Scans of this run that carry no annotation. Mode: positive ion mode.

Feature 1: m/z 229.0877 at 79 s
114.9738, 0.06
122.0295, 0.14
136.9514, 0.07
148.0645, 0.07
158.0501, 0.07
159.0453, 0.09
171.0399, 0.08
175.0371, 0.13
176.0465, 0.08
183.0034, 0.08
184.0047, 0.07
186.9424, 0.08
187.0656, 0.09
200.9785, 0.09
202.0145, 0.08
213.0356, 0.07
214.0624, 0.07
229.0848, 1.00

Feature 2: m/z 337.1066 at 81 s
108.0420, 0.12
130.0815, 0.14
164.0693, 0.10
164.9814, 0.13
174.1323, 0.12
184.9583, 0.12
185.0237, 0.13
191.0792, 0.12
215.9821, 0.10
233.0258, 0.13
247.9931, 0.10
256.0919, 0.10
276.0395, 0.10
317.0750, 0.30
318.1168, 0.14
318.1466, 0.10
335.1257, 0.28
337.1064, 1.00

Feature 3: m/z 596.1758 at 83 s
127.0392, 0.27
167.0376, 0.09
179.0478, 0.08
179.0690, 0.09
192.0646, 0.08
193.0489, 0.12
208.0599, 0.14
223.0549, 0.16
235.0636, 0.08
238.0674, 0.10
241.0701, 0.72
245.0597, 0.07
271.0799, 1.00
274.0961, 0.22
299.0520, 0.09
410.0293, 0.08
433.1401, 0.09
596.1761, 0.38

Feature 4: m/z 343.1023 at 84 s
109.0999, 0.12
136.0642, 0.69
137.0409, 0.10
153.0374, 0.13
173.0012, 0.09
174.0925, 0.10
177.1068, 0.12
181.0493, 0.10
199.0862, 0.14
200.9954, 0.13
202.0020, 0.13
284.0354, 0.14
299.0851, 0.20
300.0655, 0.10
325.0985, 0.13
341.0760, 0.11
341.2691, 0.10
343.0994, 1.00

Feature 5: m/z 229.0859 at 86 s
86.0863, 0.13
137.0188, 0.09
161.0196, 0.11
175.0409, 0.24
181.1317, 0.15
182.9985, 0.23
183.1284, 0.10
184.0521, 0.08
186.0819, 0.13
186.9552, 0.11
201.0078, 0.16
202.0473, 0.09
211.9438, 0.09
212.0678, 0.11
213.0535, 0.12
219.1822, 0.16
227.0326, 0.14
229.0886, 1.00

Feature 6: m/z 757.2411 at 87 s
127.0383, 0.21
145.0490, 0.12
163.0595, 0.31
179.0617, 0.16
207.0735, 0.11
235.0599, 0.21
241.0695, 0.24
243.0901, 0.43
264.0295, 0.12
271.0851, 1.00
272.0880, 0.19
433.1336, 0.33
434.1365, 0.14
454.9420, 0.13
504.2073, 0.12
635.0569, 0.11
658.5087, 0.11
753.1653, 0.11

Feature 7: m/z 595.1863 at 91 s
127.0384, 0.51
134.0587, 0.10
145.0484, 0.15
153.0561, 0.17
167.0322, 0.11
181.0515, 0.22
193.0534, 0.14
201.0977, 0.10
208.0562, 0.11
241.0738, 0.48
242.0734, 0.14
253.0670, 0.15
253.3009, 0.13
271.0809, 1.00
272.0864, 0.20
277.1066, 0.11
398.1275, 0.10
433.1282, 0.20

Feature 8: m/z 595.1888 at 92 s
127.0380, 0.92
128.0389, 0.16
136.0623, 0.18
137.0591, 0.12
145.0601, 0.12
167.0323, 0.45
181.0509, 0.16
219.0209, 0.17
235.0574, 0.21
241.0726, 0.24
253.0715, 0.11
271.0790, 1.00
272.0847, 0.21
287.0589, 0.13
306.9940, 0.13
343.0973, 0.16
522.0488, 0.11
578.1767, 0.13

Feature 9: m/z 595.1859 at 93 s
127.0415, 0.83
163.0388, 0.12
167.0336, 0.46
179.0689, 0.16
181.0558, 0.11
191.0527, 0.11
207.0673, 0.20
223.0150, 0.12
223.0623, 0.17
241.0694, 0.59
242.0746, 0.10
243.0868, 0.15
271.0821, 1.00
272.0857, 0.12
273.0155, 0.10
296.1022, 0.11
325.1500, 0.13
575.6651, 0.12

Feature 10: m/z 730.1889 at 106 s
164.0727, 0.29
180.0657, 0.16
227.0791, 0.19
238.0843, 0.23
239.9345, 0.15
243.0438, 0.27
274.0986, 0.38
311.0305, 0.25
421.0824, 0.37
487.0995, 0.16
524.5585, 0.15
553.1065, 0.21
628.1400, 0.16
712.1845, 1.00
713.1809, 0.38
714.1818, 0.15
715.1649, 0.18
730.1869, 0.56

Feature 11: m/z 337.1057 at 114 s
149.0243, 0.08
152.1070, 0.08
158.9561, 0.12
184.0713, 0.08
198.9319, 0.11
228.1274, 0.10
235.0603, 0.12
244.9906, 0.09
257.0963, 0.08
260.0130, 0.08
264.0667, 0.12
290.0798, 0.10
301.0678, 0.09
317.1280, 0.10
318.0872, 0.10
318.1508, 0.08
319.2778, 0.08
337.1071, 1.00

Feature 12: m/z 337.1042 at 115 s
131.9734, 0.08
136.0554, 0.07
165.0087, 0.09
169.0234, 0.07
214.9378, 0.07
225.9776, 0.10
234.0339, 0.07
239.0156, 0.07
242.9848, 0.07
256.1108, 0.07
263.0386, 0.07
264.1111, 0.08
265.0903, 0.07
282.1131, 0.09
290.0925, 0.08
326.0489, 0.12
332.0971, 0.09
337.1068, 1.00

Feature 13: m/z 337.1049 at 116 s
127.1481, 0.11
136.0618, 0.25
149.0580, 0.11
149.0806, 0.12
167.0823, 0.16
178.0911, 0.08
212.0678, 0.08
223.0430, 0.09
239.0332, 0.21
273.0315, 0.12
291.0083, 0.08
307.0730, 0.10
313.0058, 0.08
317.0674, 0.09
325.1588, 0.08
327.0375, 0.14
331.2096, 0.11
337.1012, 1.00

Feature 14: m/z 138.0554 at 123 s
120.0500, 0.15
138.0552, 1.00

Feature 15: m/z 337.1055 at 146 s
136.0606, 0.10
168.0009, 0.09
169.0190, 0.12
190.0417, 0.14
200.0068, 0.12
234.0519, 0.11
248.2579, 0.11
249.0257, 0.10
249.1270, 0.11
265.9982, 0.12
286.9719, 0.09
290.0535, 0.10
293.0636, 0.09
295.0446, 0.09
296.1384, 0.11
307.0793, 0.10
311.0312, 0.09
337.1046, 1.00

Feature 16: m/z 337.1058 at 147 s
128.0656, 0.06
136.0608, 0.10
151.0091, 0.06
155.0106, 0.13
160.1191, 0.18
177.9928, 0.06
188.9776, 0.11
199.9998, 0.11
204.0121, 0.10
208.0875, 0.06
208.9850, 0.10
246.0682, 0.09
290.0440, 0.04
306.1990, 0.09
326.1055, 0.07
337.1021, 1.00

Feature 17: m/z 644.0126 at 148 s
152.0553, 0.09
159.0663, 0.12
163.0621, 0.09
177.0126, 0.14
256.0005, 0.10
257.0920, 0.14
258.1143, 0.08
321.1213, 0.19
325.1075, 0.08
384.9892, 0.08
481.0111, 0.11
507.0414, 0.12
526.4999, 0.10
533.6500, 0.10
545.1897, 0.10
569.6311, 0.09
594.9421, 0.10
644.0172, 1.00

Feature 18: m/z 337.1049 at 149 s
136.0636, 0.07
137.0635, 0.11
138.0273, 0.13
150.9943, 0.08
157.9818, 0.11
163.1547, 0.11
191.0498, 0.11
227.9709, 0.11
229.0836, 0.09
233.0141, 0.08
236.0550, 0.10
258.0417, 0.09
291.0492, 0.14
292.9843, 0.09
321.1062, 0.07
329.1082, 0.10
335.1021, 0.10
337.1041, 1.00

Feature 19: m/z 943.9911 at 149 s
240.9031, 0.16
320.0674, 0.07
333.1224, 0.11
334.8282, 0.09
435.2953, 0.08
447.0252, 0.19
459.9618, 0.13
521.0114, 0.13
562.6447, 0.10
592.9363, 0.10
630.3635, 0.07
645.8950, 0.07
706.1185, 0.08
715.8923, 0.07
718.8212, 0.08
797.9072, 0.12
941.2242, 0.12
943.9948, 1.00

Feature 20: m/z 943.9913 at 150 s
185.0422, 0.08
262.0108, 0.10
449.9655, 0.12
455.1224, 0.11
489.1741, 0.11
543.0667, 0.16
611.5026, 0.15
637.4065, 0.15
641.9211, 0.11
644.0275, 0.13
667.9819, 0.13
678.4715, 0.10
732.9872, 0.10
808.9943, 0.11
835.6567, 0.11
877.8029, 0.10
905.0563, 0.09
943.9915, 1.00

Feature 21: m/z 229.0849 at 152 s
106.0786, 0.16
115.0602, 0.18
147.0436, 0.12
159.0516, 0.17
160.0490, 0.10
172.9516, 0.07
179.0494, 0.12
181.9498, 0.20
182.9797, 0.09
182.9984, 0.09
186.9566, 0.16
187.0687, 0.08
198.0660, 0.15
207.1444, 0.09
214.0600, 0.08
219.0203, 0.10
227.0665, 0.06
229.0878, 1.00

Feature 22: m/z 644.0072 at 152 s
159.0631, 0.18
197.9854, 0.09
298.0998, 0.10
304.1159, 0.15
321.1168, 0.33
437.4080, 0.13
441.5072, 0.16
476.9239, 0.11
479.0294, 0.13
483.1755, 0.13
513.4551, 0.13
523.8938, 0.14
524.9885, 0.09
542.0292, 0.11
544.4663, 0.09
554.9243, 0.14
641.1735, 0.11
644.0085, 1.00

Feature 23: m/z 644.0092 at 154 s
111.0430, 0.12
216.1252, 0.10
316.9754, 0.12
321.1237, 0.17
341.9973, 0.09
405.1218, 0.18
450.0378, 0.16
463.1078, 0.12
503.8884, 0.10
505.0169, 0.12
507.0920, 0.13
513.0143, 0.13
517.0513, 0.11
519.1409, 0.11
520.0406, 0.12
525.0447, 0.10
542.9565, 0.12
644.0140, 1.00

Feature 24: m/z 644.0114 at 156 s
91.0363, 0.12
321.0689, 0.10
321.1165, 0.22
325.1108, 0.07
332.8901, 0.08
423.9763, 0.08
437.6668, 0.12
470.0364, 0.08
473.0785, 0.09
502.7248, 0.12
515.9348, 0.11
536.8206, 0.08
551.5763, 0.10
553.0636, 0.11
555.0085, 0.07
565.1783, 0.10
584.5899, 0.09
644.0115, 1.00

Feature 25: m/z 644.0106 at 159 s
145.0468, 0.07
149.0046, 0.06
159.0706, 0.15
272.1173, 0.08
331.8842, 0.07
368.4282, 0.08
409.1117, 0.07
419.0691, 0.07
476.9835, 0.06
501.3906, 0.07
506.9751, 0.09
545.1068, 0.07
556.1440, 0.08
558.0411, 0.09
576.9658, 0.07
577.0560, 0.08
587.6961, 0.08
644.0132, 1.00

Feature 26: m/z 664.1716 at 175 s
130.0497, 0.09
147.0584, 0.06
177.0355, 0.11
243.0385, 0.06
293.1006, 0.14
295.1136, 0.06
335.0844, 0.12
357.0838, 0.07
419.1429, 0.07
437.1545, 0.19
454.1544, 0.06
491.1584, 0.06
566.1901, 0.64
567.2018, 0.11
569.1890, 0.06
584.9827, 0.06
589.1410, 0.08
664.1735, 1.00

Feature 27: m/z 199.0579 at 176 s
77.0369, 0.06
79.0564, 0.14
82.0646, 0.10
108.0434, 0.41
109.8505, 0.06
122.1066, 0.11
134.0630, 0.11
144.9785, 0.07
152.0443, 0.10
152.0721, 0.33
153.0671, 0.09
158.9626, 0.09
159.9699, 0.11
180.0680, 1.00
180.1610, 0.04
181.0715, 0.19
199.0587, 0.65

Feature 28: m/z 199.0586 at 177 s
108.0451, 0.23
122.0594, 0.17
128.9483, 0.07
134.0594, 0.23
152.0711, 0.64
157.0369, 0.06
167.0036, 0.10
168.0397, 0.17
176.9716, 0.06
180.0067, 0.12
180.0304, 0.08
180.0681, 1.00
182.0287, 0.07
182.0727, 0.11
199.0576, 0.31

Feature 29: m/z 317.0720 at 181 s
149.0584, 0.31
153.0544, 0.16
156.0369, 0.15
164.0208, 0.15
187.0708, 0.18
188.9667, 0.19
197.0268, 0.22
236.0351, 0.21
245.0566, 0.28
250.0838, 0.15
266.1593, 0.15
280.0495, 0.20
292.0193, 0.17
299.1347, 0.16
310.0714, 0.16
315.1877, 0.17
315.2631, 0.26
317.0732, 1.00

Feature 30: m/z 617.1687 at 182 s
123.9978, 0.10
127.0375, 0.10
241.0894, 0.11
249.1224, 0.11
274.9342, 0.11
289.9430, 0.14
293.0643, 0.14
298.0930, 0.16
347.0944, 0.16
393.9912, 0.12
457.9825, 0.10
505.7523, 0.11
575.7064, 0.13
608.4939, 0.10
614.0441, 0.10
614.1622, 0.12
614.2455, 0.11
617.1607, 1.00

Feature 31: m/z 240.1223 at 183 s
108.0433, 0.23
115.0182, 0.12
129.0455, 0.14
134.0991, 0.09
160.0797, 0.14
160.1088, 0.12
197.1302, 0.13
218.0515, 0.05
218.9605, 0.15
219.0178, 0.12
221.0794, 0.08
221.9834, 0.15
223.0926, 0.10
225.1176, 0.10
226.0968, 0.09
240.1259, 1.00

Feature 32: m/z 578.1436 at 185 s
127.0406, 0.23
136.0631, 1.00
137.0644, 0.23
243.0458, 0.13
252.0910, 0.13
259.1128, 0.22
271.0349, 0.13
348.0728, 0.55
428.0340, 0.76
503.1577, 0.19
504.1753, 0.13
505.1659, 0.19
536.1127, 0.19
560.1252, 0.14
569.1320, 0.26
569.6295, 0.14
575.2725, 0.13
578.1458, 0.98

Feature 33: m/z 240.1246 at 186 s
101.0247, 0.09
108.0489, 0.26
111.0821, 0.08
126.0636, 0.18
131.9711, 0.12
132.1040, 0.21
138.0549, 0.14
141.0150, 0.12
149.0685, 0.09
168.0620, 0.09
170.9716, 0.10
186.0551, 0.10
206.0265, 0.09
222.1196, 0.10
223.0637, 0.10
224.1317, 0.08
228.0523, 0.09
240.1275, 1.00

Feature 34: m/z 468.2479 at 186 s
122.0585, 0.13
136.0686, 0.15
137.0435, 0.13
155.0824, 0.19
197.1288, 0.11
199.1051, 0.16
243.0573, 0.12
251.1102, 0.11
252.1323, 0.11
279.0355, 0.11
438.2690, 0.11
463.2368, 0.12
463.4892, 0.11
464.0441, 0.14
465.2417, 0.16
466.0419, 0.11
466.1215, 0.15
468.2467, 1.00

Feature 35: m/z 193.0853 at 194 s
117.0723, 0.08
122.0410, 0.05
135.0449, 0.15
144.9622, 0.04
148.9795, 0.05
155.0495, 0.05
170.0794, 0.06
172.0470, 0.06
174.9626, 0.05
174.9950, 0.07
175.0786, 0.06
176.0716, 0.04
193.0856, 1.00

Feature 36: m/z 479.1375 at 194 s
136.0637, 0.96
150.0569, 0.21
169.0986, 0.24
178.0504, 0.83
196.0649, 0.21
201.0801, 0.18
235.1149, 0.19
255.1176, 0.18
344.0828, 0.54
347.1529, 0.20
420.0681, 0.20
458.2480, 0.18
464.5669, 0.23
475.0773, 0.18
476.2366, 0.45
477.1673, 0.17
477.2171, 0.23
479.1425, 1.00

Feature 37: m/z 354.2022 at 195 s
107.0526, 0.11
124.0524, 0.09
136.0624, 0.10
179.1257, 0.09
202.0988, 0.10
289.1218, 0.10
308.0597, 0.11
308.1271, 0.12
308.1953, 0.19
316.0807, 0.09
319.0763, 0.09
320.0801, 0.10
336.1834, 0.15
337.2082, 0.13
342.1529, 0.11
346.1947, 0.11
352.0834, 0.14
354.1990, 1.00

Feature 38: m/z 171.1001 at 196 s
88.9518, 0.09
110.9744, 0.05
125.9884, 0.11
130.0085, 0.11
132.0041, 0.07
140.0722, 0.10
142.0253, 0.15
146.9960, 0.09
152.0590, 0.10
171.0979, 1.00

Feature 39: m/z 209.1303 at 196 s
82.0360, 0.12
94.0767, 0.05
117.9344, 0.07
133.0869, 0.09
150.0234, 0.12
152.0745, 0.14
163.0870, 0.20
163.1173, 0.18
164.0710, 0.08
164.1298, 0.08
182.0801, 0.07
183.0230, 0.11
192.0689, 0.12
209.1316, 1.00

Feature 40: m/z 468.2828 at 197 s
129.1021, 0.12
169.1330, 0.15
172.9601, 0.08
195.1111, 0.12
197.1313, 0.19
207.0953, 0.10
272.1626, 0.28
314.1324, 0.07
369.2061, 0.29
369.2325, 0.16
451.2206, 0.10
464.2536, 0.11
465.1971, 0.21
465.5493, 0.07
466.1429, 0.07
466.1933, 0.10
466.2352, 0.12
468.2857, 1.00

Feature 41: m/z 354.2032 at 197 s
147.1020, 0.06
159.0461, 0.07
166.0868, 0.09
169.0789, 0.06
173.0749, 0.06
175.1215, 0.08
190.0871, 0.07
203.1213, 0.09
250.0961, 0.07
308.1999, 0.15
325.1033, 0.06
331.1018, 0.08
334.1518, 0.07
336.1890, 0.17
348.1537, 0.06
352.1427, 0.12
352.1907, 0.06
354.2032, 1.00

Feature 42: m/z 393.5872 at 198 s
127.0386, 0.09
136.0618, 1.00
137.0670, 0.06
198.0655, 0.07
216.0783, 0.05
243.0916, 0.10
341.1205, 0.07
348.0721, 0.58
359.1344, 0.06

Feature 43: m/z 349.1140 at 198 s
109.1063, 0.07
123.1193, 0.07
127.0397, 1.00
128.0379, 0.08
136.0643, 0.38
143.1189, 0.08
145.0512, 0.35
187.0638, 0.40
197.0527, 0.07
211.0810, 0.10
224.0701, 0.09
255.0586, 0.07
287.1460, 0.07
291.1432, 0.09
301.1237, 0.07
318.1228, 0.08
329.1114, 0.08
347.1273, 0.63

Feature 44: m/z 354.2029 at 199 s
109.1080, 0.07
120.0817, 0.14
132.0852, 0.06
157.1025, 0.07
163.1239, 0.09
206.0857, 0.06
215.0868, 0.07
229.1537, 0.08
246.1161, 0.09
276.1419, 0.08
307.0741, 0.07
308.1082, 0.08
310.1272, 0.11
324.1838, 0.07
336.1931, 0.10
344.1306, 0.09
347.2064, 0.07
354.2004, 1.00

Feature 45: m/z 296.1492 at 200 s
96.0812, 0.10
130.0640, 0.12
136.0633, 0.10
141.1055, 0.13
150.0500, 0.11
160.0089, 0.12
182.0668, 0.14
190.1540, 0.14
199.0466, 0.11
201.0111, 0.13
207.0963, 0.10
225.0809, 0.14
232.1350, 0.11
236.1300, 0.32
240.1623, 0.11
275.0638, 0.12
294.1621, 0.13
296.1497, 1.00

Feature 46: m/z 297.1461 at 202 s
83.0490, 0.08
97.1004, 0.08
130.0419, 0.07
152.0229, 0.07
167.0605, 0.13
175.1343, 0.08
182.0773, 0.09
191.0701, 0.12
219.0302, 0.07
236.0860, 0.07
236.1331, 0.08
238.0768, 0.08
245.0467, 0.07
257.1085, 0.08
267.1395, 0.07
279.0743, 0.08
295.1201, 0.08
297.1434, 1.00

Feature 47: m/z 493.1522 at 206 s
127.0385, 0.09
136.0619, 1.00
137.0639, 0.14
164.0713, 0.10
177.0319, 0.10
192.0664, 0.11
195.0773, 0.07
198.0597, 0.28
210.0575, 0.22
226.0519, 0.08
294.0818, 0.16
322.0738, 0.13
340.0851, 0.16
358.0955, 0.24
466.6947, 0.08
483.1702, 0.07
483.8168, 0.09
493.1533, 0.85

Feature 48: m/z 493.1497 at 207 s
120.0810, 0.16
136.0634, 1.00
164.0657, 0.13
180.0476, 0.13
188.0715, 0.11
192.0674, 0.23
198.0583, 0.36
210.0649, 0.20
226.0595, 0.12
276.0694, 0.10
305.9765, 0.11
322.0756, 0.23
340.0856, 0.21
358.0952, 0.37
487.2537, 0.11
489.2595, 0.10
491.1670, 0.12
491.2118, 0.14

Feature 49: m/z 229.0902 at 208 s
77.0368, 0.12
126.9898, 0.11
154.0653, 0.11
164.9825, 0.09
175.0372, 0.20
176.0398, 0.10
181.9474, 0.13
183.0680, 0.09
183.0909, 0.44
184.9668, 0.15
187.0727, 0.10
196.0103, 0.16
201.0871, 0.20
207.0279, 0.10
211.0888, 0.11
213.0526, 0.14
219.0160, 0.09
229.0889, 1.00

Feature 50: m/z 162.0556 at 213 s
99.0467, 0.06
117.0538, 0.19
133.9732, 0.06
144.0469, 0.06
153.9514, 0.06
160.0700, 0.12
162.0538, 1.00

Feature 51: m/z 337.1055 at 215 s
83.0906, 0.11
116.0675, 0.10
149.0150, 0.12
189.0034, 0.10
206.0807, 0.12
210.1147, 0.11
211.9922, 0.10
223.1070, 0.19
239.0727, 0.11
247.0423, 0.18
248.1887, 0.11
285.0441, 0.12
285.1532, 0.10
313.8603, 0.19
317.1064, 0.12
318.1252, 0.12
335.1640, 0.37
337.1042, 1.00

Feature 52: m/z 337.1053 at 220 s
104.0363, 0.09
164.9297, 0.10
166.1777, 0.11
174.0643, 0.11
228.0607, 0.09
247.1559, 0.09
252.0905, 0.12
254.0668, 0.11
292.0570, 0.12
295.2057, 0.08
308.1190, 0.11
318.1246, 0.09
319.2842, 0.16
319.8437, 0.11
327.1948, 0.09
335.0805, 0.12
335.1471, 0.20
337.1054, 1.00

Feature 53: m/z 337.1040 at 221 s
86.0168, 0.09
87.0445, 0.08
120.0795, 0.08
167.0237, 0.07
169.0626, 0.08
194.0835, 0.17
195.1167, 0.09
257.0498, 0.09
259.0522, 0.08
274.0716, 0.09
280.0544, 0.11
292.1143, 0.12
303.7836, 0.11
317.1115, 0.08
320.0443, 0.09
334.8549, 0.09
335.0431, 0.08
337.1025, 1.00

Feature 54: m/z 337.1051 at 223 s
119.0461, 0.09
127.0409, 0.09
166.0919, 0.09
176.0769, 0.12
191.0217, 0.11
220.1065, 0.10
246.1123, 0.13
274.1097, 0.13
285.6830, 0.11
292.1155, 0.15
309.1074, 0.10
326.0551, 0.12
327.1839, 0.12
332.0356, 0.13
335.1001, 0.09
335.1348, 0.12
335.1573, 0.26
337.1071, 1.00

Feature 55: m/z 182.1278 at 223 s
110.0461, 0.06
131.9725, 0.06
137.0148, 0.05
138.0686, 0.07
139.9713, 0.09
153.0342, 0.07
153.0936, 0.14
157.9758, 0.07
159.9703, 0.14
160.0535, 0.07
160.9524, 0.07
163.0910, 0.07
164.9839, 0.04
177.0515, 0.06
177.9679, 0.08
182.1292, 1.00

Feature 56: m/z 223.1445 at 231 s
131.0373, 0.11
141.0410, 0.06
143.1174, 0.04
149.0134, 0.11
151.0174, 0.08
160.0741, 0.07
177.1406, 0.09
177.9706, 0.06
192.1019, 0.08
194.0454, 0.05
198.9755, 0.09
204.0641, 0.03
205.0569, 0.10
223.1416, 1.00

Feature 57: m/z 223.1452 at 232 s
116.0314, 0.09
117.0657, 0.10
119.0615, 0.10
126.0543, 0.09
131.0061, 0.15
135.0926, 0.07
141.9540, 0.07
159.9670, 0.06
179.1138, 0.09
201.0165, 0.10
207.0367, 0.11
223.1455, 1.00

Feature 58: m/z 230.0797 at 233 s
107.0492, 0.03
115.0493, 0.02
128.0638, 0.04
151.0058, 0.04
151.1127, 0.02
159.0393, 0.03
173.0368, 0.03
175.0424, 0.11
177.0981, 0.02
203.0493, 0.04
209.0356, 0.02
214.0556, 0.02
230.0784, 1.00

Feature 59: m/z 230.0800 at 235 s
80.0491, 0.11
105.0704, 0.15
131.0470, 0.34
131.9407, 0.12
140.9837, 0.12
144.0131, 0.14
148.0797, 0.12
161.9812, 0.14
166.1143, 0.17
167.0273, 0.19
173.0925, 0.14
175.0465, 0.18
182.9252, 0.12
187.0461, 0.11
201.0510, 0.12
209.0654, 0.13
224.9460, 0.15
230.0762, 1.00

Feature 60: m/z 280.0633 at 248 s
112.0488, 0.12
121.0708, 0.18
161.0089, 0.13
164.1029, 0.15
188.0666, 0.12
205.0020, 0.13
205.0260, 0.11
206.1911, 0.12
221.0423, 0.12
234.0608, 0.26
236.8574, 0.15
240.0777, 0.12
250.0480, 0.14
251.0490, 0.14
262.0482, 0.73
270.0900, 0.15
278.1638, 0.15
280.0656, 1.00

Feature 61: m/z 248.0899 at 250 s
117.0673, 0.08
125.0057, 0.14
133.0767, 0.09
168.0677, 0.11
179.1119, 0.14
182.9979, 0.13
183.0277, 0.11
187.0473, 0.13
187.0828, 0.06
188.0714, 0.12
197.0756, 0.12
198.0176, 0.14
202.1350, 0.27
229.1361, 0.19
230.0788, 0.05
248.0931, 1.00

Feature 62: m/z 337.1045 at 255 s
160.0680, 0.10
174.0274, 0.12
176.9303, 0.10
178.0709, 0.11
187.0269, 0.11
223.0608, 0.15
248.1576, 0.12
255.0667, 0.18
257.1096, 0.12
289.0606, 0.10
292.0388, 0.11
292.1887, 0.12
300.0877, 0.13
334.9939, 0.12
335.0161, 0.12
335.1313, 0.12
335.1565, 0.16
337.1040, 1.00

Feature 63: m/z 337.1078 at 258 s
74.9507, 0.06
88.0387, 0.08
157.0195, 0.09
159.0922, 0.08
169.0205, 0.08
195.0187, 0.06
215.0750, 0.08
229.0956, 0.07
250.1503, 0.06
263.1304, 0.06
266.0545, 0.07
291.1310, 0.08
303.0219, 0.07
317.0792, 0.08
320.1227, 0.08
322.1031, 0.07
335.1635, 0.17
337.1038, 1.00

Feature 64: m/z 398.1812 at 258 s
86.0973, 0.07
131.0009, 0.05
196.9939, 0.05
197.0952, 0.10
197.1517, 0.04
215.1055, 0.08
243.0195, 0.04
271.1340, 0.04
291.0979, 0.06
318.1589, 0.15
318.6552, 0.09
326.0843, 0.04
353.6799, 0.12
354.1799, 0.07
389.6646, 0.15
390.1617, 0.04
390.6678, 0.08
398.1831, 1.00

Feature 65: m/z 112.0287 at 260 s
88.0023, 0.13
90.0147, 0.15
93.0211, 0.21
97.0103, 0.19
98.0044, 0.12
99.0205, 0.26
112.0277, 1.00

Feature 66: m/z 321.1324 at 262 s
105.0743, 0.12
148.9018, 0.10
186.0927, 0.12
196.1308, 0.16
207.0794, 0.11
228.9713, 0.15
243.0858, 0.09
245.0721, 0.09
258.1122, 0.09
263.0710, 0.21
273.0420, 0.10
281.0964, 0.09
285.8978, 0.12
297.9276, 0.11
314.0812, 0.09
319.1276, 0.10
319.1656, 0.09
321.1287, 1.00

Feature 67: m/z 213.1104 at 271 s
84.9597, 0.05
106.0730, 0.12
125.9803, 0.10
135.0863, 0.05
143.9836, 0.06
144.0002, 0.08
150.9001, 0.03
162.0092, 0.05
167.0168, 0.13
170.9579, 0.04
183.1398, 0.04
192.9902, 0.05
207.0230, 0.06
213.1140, 1.00

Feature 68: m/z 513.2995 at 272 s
129.1034, 0.20
130.0482, 0.16
132.0726, 0.08
132.0976, 0.08
164.1107, 0.11
229.1573, 0.08
335.2341, 0.09
370.2727, 0.10
388.2809, 0.12
391.2099, 0.08
452.5320, 0.08
476.2974, 0.07
483.0472, 0.08
495.2894, 0.12
495.5244, 0.10
496.2806, 0.11
510.2116, 0.08
513.3008, 1.00

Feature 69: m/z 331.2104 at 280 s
146.0615, 0.04
147.1086, 0.04
149.0612, 0.17
163.0269, 0.04
167.0254, 0.05
169.9700, 0.04
173.0307, 0.04
202.9611, 0.04
207.1309, 0.04
231.0724, 0.06
251.0062, 0.04
257.0148, 0.05
267.1136, 0.04
285.0121, 0.08
319.3763, 0.07
329.1084, 0.05
329.1962, 0.09
331.2083, 1.00

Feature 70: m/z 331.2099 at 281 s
122.0599, 0.05
127.0408, 0.07
140.0611, 0.06
149.0632, 0.11
166.0061, 0.05
181.0440, 0.06
195.1119, 0.08
202.1506, 0.06
215.1368, 0.05
246.0406, 0.05
265.0943, 0.09
265.9813, 0.06
267.1189, 0.08
283.1108, 0.05
293.0997, 0.06
311.1087, 0.14
329.1845, 0.07
331.2117, 1.00

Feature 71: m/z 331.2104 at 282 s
110.1040, 0.07
112.0839, 0.07
116.0636, 0.05
140.1411, 0.05
149.0576, 0.09
180.9840, 0.04
184.0885, 0.15
186.1249, 0.04
186.9861, 0.06
193.0347, 0.06
212.9980, 0.05
243.0849, 0.05
259.0091, 0.04
295.1120, 0.05
311.1223, 0.04
329.1226, 0.27
329.1871, 0.19
331.2101, 1.00

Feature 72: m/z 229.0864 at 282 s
133.0143, 0.14
146.0549, 0.10
149.0535, 0.13
169.0765, 0.11
175.0414, 0.39
182.9969, 0.10
187.0651, 0.08
198.0785, 0.09
209.1046, 0.10
210.0592, 0.07
210.9991, 0.10
227.1303, 0.09
229.0888, 1.00

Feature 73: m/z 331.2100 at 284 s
110.1061, 0.05
132.0110, 0.06
149.0622, 0.09
164.0725, 0.05
185.0159, 0.07
207.1110, 0.07
244.0658, 0.10
245.0357, 0.08
248.0043, 0.06
251.0728, 0.07
255.1458, 0.06
257.0958, 0.06
258.1059, 0.09
262.9624, 0.08
279.2372, 0.07
329.1221, 0.24
329.1789, 0.18
331.2100, 1.00

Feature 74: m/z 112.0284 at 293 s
75.0084, 0.07
90.0122, 0.04
93.0181, 0.19
97.0114, 0.07
99.0208, 0.09
103.0227, 0.06
106.0299, 0.06
112.0286, 1.00

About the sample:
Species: Mus musculus
Acquired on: maXis
Treatment: poly I:C, no Streptococcus
Material: liver
Study: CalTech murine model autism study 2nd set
